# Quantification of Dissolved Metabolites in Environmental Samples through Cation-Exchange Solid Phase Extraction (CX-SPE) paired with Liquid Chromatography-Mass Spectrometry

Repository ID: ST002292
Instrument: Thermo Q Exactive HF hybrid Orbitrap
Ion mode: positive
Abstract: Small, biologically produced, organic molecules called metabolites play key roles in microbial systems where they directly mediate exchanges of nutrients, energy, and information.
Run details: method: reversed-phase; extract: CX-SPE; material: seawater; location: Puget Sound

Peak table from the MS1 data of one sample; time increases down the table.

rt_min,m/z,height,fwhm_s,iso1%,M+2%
5.52,147.081,6.3e4,4,-,-
5.52,163.076,1.4e5,5,-,-
5.52,167.576,1.0e5,3,-,-
5.53,155.107,1.5e5,5,-,-
5.53,228.139,1.2e5,53,-,-
5.54,188.564,3.7e5,2,-,-
5.56,188.564,4.0e5,2,-,-
5.57,143.107,6.6e4,6,-,-
5.58,240.196,9.3e4,4,-,-
5.59,177.091,1.0e5,4,-,-
5.59,220.097,7.5e4,3,-,-
5.60,209.077,7.2e4,28,-,-
5.60,308.128,8.2e4,6,-,-
5.60,296.141,6.8e4,2,-,-
5.61,254.136,6.8e4,55,-,-
5.62,209.108,1.6e5,55,-,-
5.62,170.063,9.9e4,3,-,-
5.64,138.092,7.9e4,7,-,-
5.65,141.074,4.2e5,1,-,-
5.65,156.991,3.7e5,2,-,-
5.65,112.018,3.6e5,2,-,-
5.65,181.012,3.0e5,1,-,-
5.65,169.977,2.0e5,257,-,-
5.65,147.031,1.8e5,2,-,-
5.65,184.003,1.7e5,202,-,-
5.65,109.522,1.3e5,12,-,-
5.65,158.986,1.1e5,20,-,-
5.65,141.984,1.0e5,1,-,-
5.65,132.531,9.6e4,2,-,-
5.65,227.983,9.5e4,181,-,-
5.65,153.993,9.3e4,2,-,-
5.65,111.985,8.5e4,170,-,-
5.65,260.002,8.5e4,21,-,-
5.65,111.522,7.4e4,2,-,-
5.66,258.149,1.5e5,67,-,-
5.66,166.086,9.6e4,5,-,-
5.67,102.041,7.9e4,12,-,-
5.67,105.034,7.1e4,4,-,-
5.67,160.076,7.2e4,4,-,-
5.67,102.028,6.3e4,3,-,-
5.68,162.091,3.1e5,5,10,-
5.70,453.344,1.3e5,3,30,-
5.71,205.144,1.2e5,3,-,-
5.71,328.212,7.9e4,3,-,-
5.71,227.125,6.6e4,3,-,-
5.72,189.091,7.5e4,4,-,-
5.72,300.181,6.7e4,4,-,-
5.72,253.050,8.5e4,3,-,-
5.73,203.070,6.4e4,3,-,-
5.75,264.102,7.2e4,5,-,-
5.75,312.160,1.6e5,3,25,-
5.76,102.092,1.6e5,6,-,-
5.76,124.112,1.5e5,7,-,-
5.76,346.175,1.2e5,3,24,-
5.77,166.123,2.6e5,8,-,-
5.77,183.989,7.4e4,5,-,-
5.77,188.128,1.2e5,3,-,-
5.77,109.065,7.5e4,5,-,-
5.78,102.041,7.9e4,6,-,-
5.78,284.128,1.1e5,46,-,-
5.78,207.065,9.6e4,3,-,-
5.79,151.112,9.4e4,6,-,-
5.79,213.112,6.8e4,3,-,-
5.80,117.070,6.7e4,4,-,-
5.81,188.564,4.0e5,17,-,-
5.81,261.113,8.4e4,3,-,-
5.81,310.014,7.4e4,3,-,-
5.84,421.093,8.7e4,2,-,-
5.87,280.097,7.6e4,3,-,-
5.87,102.041,7.3e4,5,-,-
5.89,174.092,2.2e5,5,13,-
5.89,288.217,1.1e5,2,-,-
5.90,180.138,1.7e5,7,11,-
5.90,183.989,7.8e4,9,-,-
5.91,111.541,1.8e5,98,-,-
5.91,190.123,9.3e4,3,-,-
5.94,188.564,3.5e5,5,-,-
5.95,442.259,6.9e4,3,-,-
5.95,162.091,2.1e5,3,-,-
5.95,218.157,1.3e5,79,-,-
5.96,177.091,1.3e5,5,-,-
5.96,205.086,9.2e4,6,-,-
5.97,212.165,8.9e4,3,-,-
5.97,191.070,8.3e4,6,-,-
5.98,199.988,3.6e5,109,-,-
5.98,102.092,1.5e5,1,-,-
5.98,178.123,8.5e4,28,-,-
5.99,151.075,2.7e5,3,-,-
5.99,498.402,2.6e5,3,28,-
5.99,227.175,2.2e5,3,27,-
5.99,470.371,1.7e5,3,33,-
5.99,183.989,6.8e4,3,-,-
6.00,475.326,3.7e5,3,28,-
6.00,141.030,1.2e5,3,-,-
6.00,328.223,4.0e5,3,17,-
6.01,283.165,2.3e5,3,15,-
6.01,305.147,1.4e5,3,-,-
6.01,246.113,1.2e5,4,-,-
6.01,191.045,8.5e4,3,-,-
6.01,277.107,6.6e4,4,-,-
6.03,201.150,6.8e4,64,-,-
6.03,175.076,1.9e5,6,12,-
6.04,102.092,1.5e5,4,-,-
6.04,183.989,7.3e4,4,-,-
6.06,374.160,6.6e4,6,-,-
6.07,102.092,1.6e5,4,-,-
6.07,162.091,8.5e4,4,-,-
6.08,123.117,7.3e4,4,-,-
6.08,221.075,1.1e5,4,-,-
6.08,187.133,1.0e5,3,-,-
6.09,188.564,4.0e5,13,-,-
6.09,286.180,1.5e5,3,23,-
6.09,220.097,7.6e4,4,-,-
6.09,204.139,3.3e5,3,16,-
6.09,183.989,7.5e4,2,-,-
6.12,149.060,2.3e5,4,-,-
6.12,287.071,1.6e5,3,-,-
6.12,174.092,1.4e5,5,-,-
6.12,164.552,1.1e5,3,-,-
6.12,333.076,7.9e4,3,-,-
6.12,183.989,6.6e4,1,-,-
6.12,121.029,9.0e4,3,-,-
6.12,185.066,6.4e4,3,-,-
6.13,209.060,1.4e5,3,-,-
6.13,191.107,1.0e5,7,-,-
6.13,195.138,7.4e4,9,-,-
6.15,213.037,1.3e5,3,-,-
6.15,195.084,1.9e5,4,-,-
6.15,183.989,6.7e4,3,-,-
6.16,422.143,2.1e5,4,25,-
6.17,102.092,1.6e5,5,-,-
6.18,184.043,1.4e5,5,-,-
6.18,163.039,1.2e5,4,-,-
6.18,188.564,3.6e5,2,-,-
6.18,206.081,3.1e5,3,13,-
6.18,236.165,1.6e5,4,-,-
6.20,270.113,1.0e5,3,29,-
6.21,213.091,2.0e5,6,-,-
6.21,225.095,1.6e5,6,-,-
6.21,183.989,7.0e4,3,-,-
6.22,421.093,4.1e5,3,26,10
6.23,304.227,1.0e5,5,-,-
6.24,212.128,9.3e4,3,-,-
6.24,166.123,9.0e4,5,-,-
6.24,259.097,7.3e4,6,-,-
6.25,183.989,7.1e4,2,-,-
6.25,214.070,7.8e4,5,-,-
6.26,188.564,3.6e5,4,-,-
6.26,166.086,1.1e5,7,-,-
6.28,203.128,2.1e5,2,-,-
6.28,162.068,1.9e5,3,-,-
6.28,102.092,1.5e5,3,-,-
6.28,182.581,1.5e5,3,-,-
6.28,185.117,1.2e5,3,-,-
6.29,139.112,1.2e5,4,-,-
6.29,323.128,1.2e5,3,-,-
6.29,235.076,1.0e5,3,-,-
6.29,282.102,9.4e4,3,-,-
6.29,151.076,7.7e4,3,-,-
6.29,360.191,6.9e4,2,-,-
6.29,356.132,6.7e4,3,-,-
6.29,361.197,6.4e4,3,-,-
6.30,213.999,7.2e4,4,-,-
6.30,183.989,7.1e4,3,-,-
6.30,209.154,9.5e4,4,-,-
6.31,102.041,9.6e4,24,-,-
6.31,149.096,2.4e5,5,12,-
6.32,167.107,1.5e5,5,-,-
6.32,189.091,2.5e5,3,12,-
6.33,225.055,1.3e5,3,-,-
6.34,243.065,1.3e5,3,-,-
6.34,102.028,1.0e5,26,-,-
6.34,175.075,9.5e4,3,-,-
6.34,214.070,6.9e4,3,-,-
6.35,198.149,2.8e5,3,13,-
6.35,216.160,1.9e5,3,-,-
6.35,195.042,8.5e4,3,-,-
6.35,214.110,7.3e4,4,-,-
6.35,157.122,6.3e4,5,-,-
6.36,180.138,2.1e5,5,15,-
6.36,181.090,9.9e4,49,-,-
6.36,183.988,7.6e4,8,-,-
6.36,171.006,2.5e5,217,-,-
6.36,296.141,1.0e5,3,-,-
6.36,195.084,7.8e4,4,-,-
6.36,109.042,6.9e4,85,-,-
6.37,188.564,3.6e5,7,-,-
6.37,181.054,2.1e5,4,18,-
6.37,200.074,2.9e5,4,-,-
6.38,255.159,1.9e5,3,21,-
6.40,163.075,1.2e5,4,-,-
6.41,217.089,1.3e5,13,-,-
6.41,202.180,7.0e4,3,-,-
6.41,177.091,2.1e5,3,-,-
6.41,102.092,1.5e5,6,-,-
6.41,184.819,9.4e4,4,-,-
6.42,171.035,2.5e5,214,-,-
6.42,124.041,1.6e5,237,-,-
6.42,205.086,1.2e5,4,-,-
6.42,157.029,1.6e5,87,-,-
6.42,98.995,1.5e5,228,-,-
6.42,153.033,1.1e5,326,-,-
6.42,104.532,7.8e4,22,-,-
6.43,111.541,3.1e5,8,-,-
6.43,152.995,2.1e5,240,-,-
6.43,183.522,2.0e5,2,-,-
6.43,184.820,1.9e5,2,-,-
6.43,178.991,9.1e4,55,-,-
6.43,168.010,8.0e4,150,-,-
6.43,185.024,2.1e5,267,-,-
6.43,225.030,1.7e5,82,-,-
6.43,167.549,1.5e5,6,-,-
6.43,194.975,1.5e5,257,-,-
6.43,217.089,1.5e5,2,-,-
6.44,206.152,4.4e5,3,12,-
6.44,111.021,4.4e5,3,-,-
6.44,188.563,4.3e5,7,-,-
6.44,225.196,4.0e5,4,17,-
6.44,193.615,1.8e5,3,-,-
6.44,137.988,1.6e5,148,-,-
6.44,166.065,1.2e5,114,-,-
6.44,167.999,1.2e5,166,-,-
6.44,222.891,1.1e5,3,-,-
6.44,309.149,1.1e5,4,-,-
6.44,113.036,8.7e4,12,-,-
6.44,102.533,3.9e5,76,-,-
6.44,247.178,2.6e5,3,-,-
6.44,192.976,2.0e5,270,-,-
6.44,103.038,1.1e5,107,-,-
6.44,278.910,8.8e4,108,-,-
6.44,350.175,6.8e4,4,-,-
6.45,201.131,7.5e4,69,-,-
6.45,125.038,1.8e5,228,-,-
6.45,101.985,1.5e5,250,-,-
6.45,110.521,1.2e5,128,-,-
6.45,240.069,6.7e4,33,-,-
6.46,199.030,3.4e5,191,-,-
6.46,102.028,9.6e4,8,-,-
6.46,190.980,3.5e5,263,-,-
6.46,109.023,3.0e5,217,-,-
6.46,102.092,1.8e5,3,-,-
6.47,226.086,1.3e5,3,-,-
6.47,222.892,8.0e4,4,-,-
6.47,474.180,6.6e4,2,-,-
6.48,153.128,7.4e4,4,-,-
6.48,251.071,1.5e5,3,-,-
6.48,171.138,6.4e4,3,-,-
6.50,254.081,1.6e5,3,-,-
6.50,151.076,1.0e5,5,-,-
6.51,169.122,9.5e4,8,-,-
6.51,232.097,8.2e4,4,-,-
6.51,189.091,4.0e5,3,13,-
6.51,356.186,2.0e5,10,-,-
6.51,271.097,1.0e5,3,-,-
6.51,161.096,7.6e4,7,-,-
6.52,111.021,3.9e5,3,-,-
6.52,253.086,9.0e4,3,-,-
6.52,215.070,6.3e4,28,-,-
6.52,165.091,1.6e5,3,-,-
6.53,163.075,1.9e5,4,-,-
6.54,273.058,9.6e4,2,-,-
6.54,254.118,8.3e4,3,-,-
6.54,300.196,6.4e4,4,-,-
6.54,211.076,6.3e4,3,-,-
6.55,205.007,6.8e4,3,-,-
6.56,102.027,7.8e4,4,-,-
6.56,223.017,6.6e4,3,-,-
6.57,305.207,1.0e5,90,-,-
6.58,188.564,4.1e5,16,-,-
6.58,382.057,7.1e4,11,-,-
6.59,176.107,2.1e5,3,16,-
6.59,438.083,1.1e5,14,22,-
6.59,227.107,1.3e5,3,-,-
6.60,159.081,2.1e5,3,13,-
6.62,230.085,9.9e4,4,-,-
6.63,193.068,1.5e5,3,-,-
6.63,102.041,9.1e4,15,-,-
6.64,102.092,1.7e5,7,-,-
6.64,193.086,6.7e4,4,-,-
6.65,180.138,1.7e5,7,-,-
6.65,173.165,1.0e5,3,-,-
6.65,253.050,6.3e4,3,-,-
6.66,210.205,1.1e5,53,-,-
6.66,202.180,7.1e4,3,-,-
6.67,209.100,1.4e5,5,-,-
6.67,205.086,1.3e5,4,-,-
6.67,253.086,1.0e5,3,-,-
6.68,176.107,2.3e5,5,13,-
6.69,216.046,6.7e4,3,-,-
6.70,183.989,6.8e4,2,-,-
6.70,188.107,3.5e5,4,13,-
6.70,158.154,3.1e5,6,11,-
6.70,195.533,2.0e5,3,18,-
6.70,234.113,1.3e5,3,-,-
6.70,274.090,1.2e5,4,-,-
6.70,195.067,8.0e4,4,-,-
6.71,163.112,2.5e5,8,12,-
6.72,231.102,6.5e4,5,-,-
6.72,276.123,7.5e4,3,-,-
6.73,153.128,8.1e4,4,-,-
6.74,171.138,8.5e4,4,-,-
6.74,222.092,9.4e4,3,-,-
6.75,102.092,1.4e5,4,-,-
6.76,192.138,7.1e4,5,-,-
6.76,282.131,1.1e5,87,-,-
6.76,200.107,8.9e4,4,-,-
6.76,102.028,8.5e4,13,-,-
6.76,188.071,8.4e4,3,-,-
6.77,189.091,1.3e5,6,-,-
6.77,219.138,7.2e4,3,-,-
6.78,183.989,7.5e4,5,-,-
6.80,190.123,7.6e4,8,-,-
6.80,183.989,6.3e4,2,-,-
6.81,187.127,2.9e5,109,-,-
6.81,270.116,6.8e4,2,-,-
6.82,110.522,4.3e5,214,-,-
6.85,135.096,1.3e5,2,-,-
6.85,193.086,6.4e4,3,-,-
6.85,134.090,2.7e5,1,-,-
6.86,102.092,1.5e5,7,-,-
6.86,195.118,1.4e5,3,-,-
6.87,134.090,4.1e5,2,-,-
6.87,342.207,6.3e4,13,-,-
6.87,188.564,3.7e5,6,-,-
6.87,133.084,2.3e5,3,-,-
6.87,135.097,1.8e5,2,-,-
6.87,302.186,1.3e5,3,-,-
6.87,394.202,1.0e5,9,38,-
6.88,301.179,1.7e5,3,-,-
6.88,211.596,1.1e5,3,44,-
6.88,191.107,9.1e4,5,-,-
6.88,150.085,6.5e4,4,-,-
6.88,250.609,1.2e5,3,37,-
6.88,209.582,6.3e4,2,-,-
6.89,219.138,8.7e4,4,-,-
6.89,312.196,8.5e4,16,-,-
6.89,299.160,8.2e4,3,-,-
6.89,196.059,6.8e4,3,-,-
6.89,230.096,1.1e5,3,-,-
6.89,230.085,9.2e4,4,-,-
6.89,297.151,7.8e4,2,-,-
6.90,188.564,3.8e5,3,-,-
6.90,155.991,8.3e4,219,-,-
6.91,209.100,2.9e5,4,15,-
6.91,203.107,8.2e4,6,-,-
6.91,230.154,6.8e4,5,-,-
6.92,261.110,2.9e5,3,18,-
6.92,233.202,1.4e5,33,-,-
6.92,284.186,1.0e5,4,-,-
6.92,200.178,7.5e4,4,-,-
6.92,105.034,6.2e4,3,-,-
6.92,181.122,4.2e5,4,11,-
6.92,163.076,3.2e5,4,14,-
6.92,217.089,1.2e5,17,-,-
6.92,205.123,1.1e5,4,-,-
6.92,233.117,7.0e4,4,-,-
6.93,221.163,9.5e4,4,-,-
6.94,188.564,3.6e5,2,-,-
6.94,227.128,1.6e5,3,-,-
6.94,205.086,1.8e5,3,-,-
6.94,226.180,1.0e5,3,-,-
6.96,175.076,2.0e5,4,-,-
6.97,246.170,6.8e4,3,-,-
7.00,163.112,2.2e5,4,13,-
7.01,102.041,1.1e5,17,-,-
7.01,284.128,6.5e4,26,-,-
7.01,246.243,9.1e4,10,-,-
7.01,111.537,8.6e4,108,-,-
7.01,302.139,7.6e4,3,-,-
7.01,108.081,6.7e4,120,-,-
7.02,188.564,4.1e5,10,-,-
7.02,439.087,9.6e4,9,-,-
7.02,169.009,8.1e4,181,-,-
7.02,102.092,1.6e5,12,-,-
7.03,217.089,1.1e5,3,-,-
7.04,438.083,3.8e5,10,-,-
7.04,336.196,3.6e5,3,26,-
7.04,239.128,3.2e5,3,17,-
7.04,163.075,3.1e5,3,11,-
7.04,284.186,2.1e5,3,18,-
7.04,231.102,7.0e4,3,-,-
7.04,261.110,4.2e5,3,16,-
7.05,189.091,2.3e5,3,13,-
7.05,102.027,8.7e4,13,-,-
7.05,202.123,6.2e4,4,-,-
7.05,109.102,9.2e4,7,-,-
7.06,155.107,1.1e5,5,-,-
7.06,280.146,7.2e4,2,-,-
7.06,299.160,6.9e4,3,-,-
7.07,230.096,1.7e5,2,-,-
7.07,209.582,7.2e4,3,-,-
7.07,191.107,2.0e5,4,16,-
7.07,229.068,1.3e5,3,-,-
7.07,219.102,1.2e5,8,-,-
7.07,157.122,8.1e4,3,-,-
7.07,297.151,7.1e4,3,-,-
7.07,241.141,6.5e4,2,-,-
7.08,217.089,1.1e5,9,-,-
7.08,361.144,9.2e4,6,-,-
7.09,411.090,1.7e5,2,-,-
